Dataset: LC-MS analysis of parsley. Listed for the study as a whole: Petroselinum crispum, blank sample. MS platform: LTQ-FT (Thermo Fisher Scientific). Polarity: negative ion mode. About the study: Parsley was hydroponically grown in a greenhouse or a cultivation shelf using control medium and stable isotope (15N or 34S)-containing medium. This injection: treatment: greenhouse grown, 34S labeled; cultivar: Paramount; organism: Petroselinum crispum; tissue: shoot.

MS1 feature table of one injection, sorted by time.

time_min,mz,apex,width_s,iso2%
104.60,1016.854,2.2e4,155,-
104.60,645.418,1.6e4,15,-
104.66,953.843,4.0e4,28,-
104.66,851.515,1.7e4,27,-
104.74,704.570,1.2e4,155,27
104.83,1018.860,1.1e4,129,-
104.89,833.507,8.2e4,15,18
104.89,341.109,1.4e4,37,-
104.89,649.140,1.3e4,29,-
104.89,503.409,1.2e4,20,-
104.94,481.426,1.2e5,29,6
104.94,677.550,3.8e4,27,-
104.94,789.460,2.7e4,32,-
104.94,709.481,2.0e4,35,-
104.94,804.579,1.8e4,27,-
104.94,994.940,1.7e4,288,-
104.94,563.141,1.7e4,42,-
105.21,605.151,1.2e5,24,-
